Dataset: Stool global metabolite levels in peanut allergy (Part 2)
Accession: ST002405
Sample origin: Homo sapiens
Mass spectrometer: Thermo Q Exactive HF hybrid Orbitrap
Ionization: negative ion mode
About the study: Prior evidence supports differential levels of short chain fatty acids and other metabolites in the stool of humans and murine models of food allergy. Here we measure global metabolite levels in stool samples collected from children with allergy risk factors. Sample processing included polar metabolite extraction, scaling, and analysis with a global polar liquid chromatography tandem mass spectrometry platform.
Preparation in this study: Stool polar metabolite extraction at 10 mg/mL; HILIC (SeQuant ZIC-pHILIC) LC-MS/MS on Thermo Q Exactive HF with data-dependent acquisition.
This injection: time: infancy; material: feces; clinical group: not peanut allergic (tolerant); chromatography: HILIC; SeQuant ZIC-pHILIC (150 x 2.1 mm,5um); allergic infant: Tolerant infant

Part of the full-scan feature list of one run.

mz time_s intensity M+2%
343.0865 446 1.0e5 -
111.0079 446 1.0e5 -
74.0318 446 1.0e5 -
151.0064 446 8.4e4 -
129.0547 446 8.1e4 -
76.9686 446 6.2e4 -
96.9762 446 6.1e4 -
114.9353 446 5.8e4 -
165.0220 447 9.2e4 -
96.9687 447 8.7e4 -
435.0817 447 7.7e4 -
686.1837 447 6.9e4 -
315.0284 447 6.5e4 -
85.0284 447 5.4e4 -
250.0213 447 5.1e4 -
211.0277 447 5.0e4 -
280.1048 447 4.6e4 -
150.0553 448 8.4e4 -
347.0792 448 6.2e4 -
377.0405 448 5.7e4 -
171.1020 448 4.6e4 -
184.0610 448 4.1e4 -
116.0708 449 9.4e4 -
94.9629 449 4.3e4 -
136.9870 449 3.5e4 -
199.1699 451 1.6e5 -
229.1081 451 1.1e5 -
101.0234 451 7.5e4 -
111.0190 451 6.4e4 -
115.0390 451 5.3e4 -
338.8705 451 4.4e4 -
98.0236 451 4.3e4 -
179.0556 451 3.5e4 -
358.1982 453 1.0e5 -
267.0876 453 7.4e4 -
130.0593 453 6.6e4 -
88.0473 453 6.0e4 -
114.0494 453 5.6e4 -
151.0604 453 4.2e4 -
181.0557 453 3.3e4 -
124.0007 453 3.1e4 -
77.7764 453 3.0e4 -
257.1031 453 2.9e4 -
527.1251 454 1.8e5 -
151.0505 454 1.0e5 -
155.0011 454 8.3e4 -
117.0184 454 6.9e4 -
149.0349 454 5.8e4 -
146.0241 454 5.7e4 -
119.0162 454 4.6e4 -
663.1883 454 4.4e4 -
521.1371 454 4.1e4 -
122.0239 454 3.3e4 -
282.2522 454 3.1e4 -
87.0586 454 2.9e4 -
86.3607 454 2.9e4 -
181.0362 455 9.4e4 -
166.9568 455 3.6e4 -
87.0589 455 3.1e4 -
116.0344 455 3.1e4 -
135.0443 457 6.2e4 -
152.0017 457 3.8e4 -
339.9854 457 3.3e4 -
87.0295 457 2.8e4 -
73.0173 458 7.6e4 -
205.0648 458 6.9e4 -
528.1283 458 3.9e4 -
150.0554 458 3.8e4 -
102.0551 458 3.7e4 -
267.0832 458 3.6e4 -
93.0176 458 3.2e4 -
223.0972 459 1.8e5 -
100.0519 459 1.2e5 -
122.0651 459 1.2e5 -
208.0723 459 4.2e4 -
131.0706 459 3.2e4 -
116.0345 459 2.8e4 -
292.1039 461 1.5e5 -
196.0722 461 5.1e4 -
632.2040 461 3.1e4 -
73.0399 462 7.4e4 -
130.1136 462 7.2e4 -
355.0991 462 6.3e4 -
115.0392 462 4.9e4 -
88.0476 462 4.0e4 -
308.1348 462 4.0e4 -
240.0359 462 2.8e4 -
194.0453 462 2.8e4 -
424.0709 463 7.9e4 -
143.0708 463 6.4e4 -
230.1142 463 4.2e4 -
228.0988 463 2.9e4 -
122.0240 463 2.8e4 -
134.0484 465 1.5e5 -
87.0076 465 5.1e4 -
191.0015 465 3.9e4 -
227.0227 465 3.7e4 -
117.0548 465 3.6e4 -
89.0387 465 3.5e4 -
309.1190 466 6.7e4 -
160.0610 466 5.4e4 -
129.0550 466 5.2e4 -
235.0721 466 5.1e4 -
103.0392 466 4.6e4 -
289.0929 466 3.0e4 -
266.0894 468 2.0e5 -
267.0735 468 1.5e5 -
387.0600 468 5.3e4 -
73.0393 468 3.6e4 -
154.0552 468 3.5e4 -
80.9640 468 3.2e4 -
161.0328 469 6.3e4 -
121.0398 469 2.9e4 -
93.0177 469 2.8e4 -
135.0656 471 8.5e4 -
95.0605 471 4.7e4 -
265.0678 471 4.1e4 -
96.9764 471 4.0e4 -
114.9354 471 3.1e4 -
115.0755 472 1.7e5 -
328.0606 472 3.1e4 -
231.1234 474 8.4e4 -
147.0291 474 7.5e4 -
117.0185 474 5.6e4 -
122.9667 474 3.4e4 -
88.0393 475 1.0e5 -
279.0721 475 8.4e4 -
304.1038 475 5.9e4 -
284.0621 475 4.5e4 -
90.0268 475 4.5e4 -
106.0401 475 3.4e4 -
159.0656 477 6.4e4 -
103.9980 477 5.0e4 -
131.0341 477 3.0e4 -
189.0876 478 9.8e4 -
414.1336 478 6.5e4 -
259.1186 478 5.9e4 -
251.1120 478 5.3e4 -
283.0824 478 3.6e4 -
130.0588 478 3.5e4 -
128.0709 478 3.0e4 -
197.0120 478 2.9e4 -
147.0292 479 1.4e5 -
116.0707 479 6.3e4 -
159.0657 479 3.8e4 -
191.0192 481 1.3e5 -
215.0558 481 5.0e4 -
187.0719 482 9.8e4 -
369.1036 482 8.3e4 -
111.0191 482 8.0e4 -
130.1125 482 4.1e4 -
123.9013 482 3.9e4 -
129.0550 482 3.6e4 -
753.2295 482 2.9e4 -
114.0551 482 2.9e4 -
191.0556 482 2.8e4 -
131.0899 483 1.7e5 -
173.0926 483 1.5e5 -
193.0713 483 1.0e5 -
96.9687 483 8.3e4 -
152.0347 483 7.2e4 -
229.1076 483 6.9e4 -
117.0185 483 6.1e4 -
126.9042 483 4.6e4 -
131.0343 483 4.5e4 -
150.0554 483 3.6e4 -
263.1136 483 3.4e4 -
305.0877 483 3.3e4 -
102.0551 483 3.2e4 -
139.0058 483 3.1e4 -
114.9354 483 3.0e4 -
91.0052 483 2.9e4 -
289.1656 485 1.5e5 -
162.0554 485 1.4e5 -
199.0720 485 1.2e5 -
403.0922 485 8.4e4 -
144.0296 485 7.2e4 -
454.6161 485 7.0e4 -
192.0331 485 6.1e4 -
87.0076 485 5.5e4 -
92.0206 485 5.3e4 -
142.9912 485 4.6e4 -
122.9667 485 4.5e4 -
165.0403 485 3.4e4 -
99.0441 485 3.3e4 -
119.0164 485 2.8e4 -
215.8374 485 2.8e4 -
278.1244 485 2.8e4 -
176.0018 486 2.0e5 -
144.0784 486 9.2e4 -
247.1087 486 7.6e4 -
98.0239 486 4.2e4 -
165.0764 486 3.1e4 -
160.0398 486 3.1e4 -
316.1514 486 3.0e4 -
337.6166 486 2.9e4 -
111.0079 487 1.5e5 -
171.0294 487 9.6e4 -
116.0708 487 7.2e4 -
111.0192 487 6.9e4 -
315.0280 487 5.1e4 -
135.0444 487 4.4e4 -
94.0288 487 4.4e4 -
139.0064 487 3.5e4 -
335.0623 487 3.0e4 -
687.1794 487 2.9e4 -
339.2033 489 1.3e5 -
243.1235 489 1.3e5 -
701.1756 489 1.1e5 -
231.0506 489 8.4e4 -
909.2352 489 7.1e4 -
126.9042 489 6.7e4 -
244.0282 489 6.1e4 -
347.0790 489 5.7e4 -
157.0863 489 4.5e4 -
155.0343 489 4.4e4 -
383.0569 489 4.2e4 -
190.0715 489 4.1e4 -
255.1237 489 3.9e4 -
228.9727 489 3.8e4 -
565.1077 489 3.7e4 -
467.0052 489 3.5e4 -
817.1888 489 3.2e4 -
83.0126 489 3.2e4 -
454.1143 491 1.7e5 -
230.1031 491 7.3e4 -
98.0236 491 4.7e4 -
94.9628 491 4.5e4 -
129.0914 491 3.4e4 -
127.0572 491 2.9e4 -
148.0102 491 2.8e4 -
121.0571 493 6.1e4 -
150.0389 493 5.7e4 -
265.0563 493 5.1e4 -
103.9980 493 4.9e4 -
529.1414 493 4.8e4 -
117.0185 493 4.6e4 -
128.0346 493 4.3e4 -
129.0550 493 3.9e4 -
93.0000 493 3.5e4 -
143.0344 493 3.2e4 -
408.0906 494 7.0e4 -
93.0447 494 4.2e4 -
147.0657 494 4.1e4 -
94.0289 494 4.1e4 -
287.1248 494 4.1e4 -
96.9764 494 3.7e4 -
93.0179 494 3.6e4 -
89.0389 494 3.3e4 -
125.0162 494 3.2e4 -
910.2386 494 3.0e4 -
116.0709 496 6.4e4 -
338.9781 496 6.0e4 -
92.0206 496 5.0e4 -
94.9965 496 4.1e4 -
131.0901 496 3.1e4 -
96.9751 496 2.9e4 -
171.1018 497 3.6e4 -
120.0377 497 3.6e4 -
309.0727 497 3.5e4 -
167.0343 497 3.0e4 -
80.9640 497 3.0e4 -
190.0719 497 2.9e4 -
221.0664 499 6.9e4 -
185.0216 499 6.2e4 -
225.0641 499 5.0e4 -
259.0723 499 4.8e4 -
164.0640 499 4.1e4 -
125.0153 499 3.3e4 -
126.0164 499 3.2e4 -
344.1824 499 3.1e4 -
258.0619 499 3.1e4 -
159.0293 500 7.9e4 -
261.0978 500 6.8e4 -
199.0971 500 6.4e4 -
291.0722 500 5.5e4 -
330.1671 500 5.0e4 -
560.1832 500 3.6e4 -
346.0811 501 1.1e5 -
123.9013 501 4.3e4 -
235.0721 502 6.7e4 -
108.0494 502 6.0e4 -
289.1294 502 5.2e4 -
158.0453 504 1.5e5 -
174.0767 504 5.5e4 -
96.9764 504 4.1e4 -
122.9667 504 4.1e4 -
99.0442 504 3.6e4 -
172.0070 505 6.4e4 -
103.9980 505 4.4e4 -
188.9388 505 4.2e4 -
215.0923 507 4.5e4 -
334.0779 507 4.3e4 -
376.1362 508 9.1e4 -
284.0816 508 5.8e4 -
117.0186 508 4.8e4 -
198.0766 508 4.0e4 -
138.0191 508 3.9e4 -
71.0127 509 6.3e4 -
129.0550 509 3.4e4 -
189.0876 510 1.8e5 -
100.0395 510 1.5e5 -
146.0453 510 1.1e5 -
307.0672 510 7.3e4 -
121.0499 510 4.6e4 -
410.1780 510 4.5e4 -
143.0708 510 3.5e4 -
123.9014 513 4.4e4 -
372.1160 515 5.3e4 -
142.0503 515 4.4e4 -
117.0183 515 4.2e4 -
124.9900 515 3.1e4 -
370.1353 516 7.4e4 -
368.1194 516 5.3e4 -
185.0930 516 4.7e4 -
121.0500 516 4.0e4 -
137.1039 516 3.7e4 -
151.0584 516 3.7e4 -
256.0593 516 3.4e4 -
150.9916 516 3.4e4 -
72.9921 516 3.0e4 -
145.0612 516 2.9e4 -
129.0186 518 1.8e5 -
173.0077 518 3.2e4 -
304.1036 519 1.0e5 -
188.1004 519 8.9e4 -
261.1344 519 8.2e4 -
247.1185 519 7.7e4 -
214.0214 519 5.8e4 -
185.0924 519 4.4e4 -
303.0598 519 3.4e4 -
129.0549 519 3.1e4 -
188.0670 520 4.1e4 -
222.0406 520 3.9e4 -
180.0520 520 3.6e4 -
246.0440 520 3.2e4 -
131.0343 520 3.2e4 -
157.0498 521 3.3e4 -
93.5458 521 2.9e4 -
225.0505 523 1.2e5 -
122.9668 523 4.8e4 -
147.0659 523 3.2e4 -
152.9858 524 6.0e4 -
96.9763 524 3.4e4 -
330.0876 525 1.3e5 -
223.0609 525 1.1e5 -
219.0984 525 6.4e4 -
255.0873 525 4.9e4 -
81.0447 525 4.7e4 -
115.0392 525 3.9e4 -
196.9614 525 3.7e4 -
129.0549 525 3.7e4 -
256.1665 525 3.6e4 -
114.0552 525 3.6e4 -
133.0497 525 3.3e4 -
130.0138 525 3.1e4 -
129.0915 525 3.0e4 -
191.0193 527 9.5e4 -
197.0616 527 6.4e4 -
125.0349 527 6.4e4 -
174.0403 527 5.3e4 -
202.1192 527 5.0e4 -
349.0455 527 4.3e4 -
470.1517 527 3.3e4 -
220.0647 527 3.1e4 -
182.0454 527 3.0e4 -
179.1071 527 3.0e4 -
132.0659 528 1.9e5 -
418.1025 528 1.2e5 -
193.0714 528 8.5e4 -
87.0077 528 5.8e4 -
122.9667 528 3.9e4 -
187.0179 528 3.6e4 -
179.1074 528 3.1e4 -
197.0633 530 4.8e4 -
138.0555 530 3.0e4 -
105.9351 531 4.9e4 -
102.0551 531 3.7e4 -
172.9576 531 3.7e4 -
91.0390 532 1.7e5 -
373.0920 532 7.8e4 -
123.9014 532 5.5e4 -
248.9900 532 5.3e4 -
94.9627 532 4.7e4 -
114.9355 532 2.8e4 -
193.0971 533 1.6e5 -
128.3951 533 1.2e5 -
133.0499 533 1.1e5 -
238.0678 533 6.9e4 -
425.1413 533 4.1e4 -
80.9641 533 3.9e4 -
157.0502 533 3.9e4 -
330.5898 533 3.4e4 -
228.0511 535 1.8e5 -
387.2026 535 1.7e5 -
251.0770 535 1.4e5 -
271.0436 535 1.4e5 -
187.0356 535 1.2e5 -
312.0572 535 5.5e4 -
527.1255 535 4.8e4 -
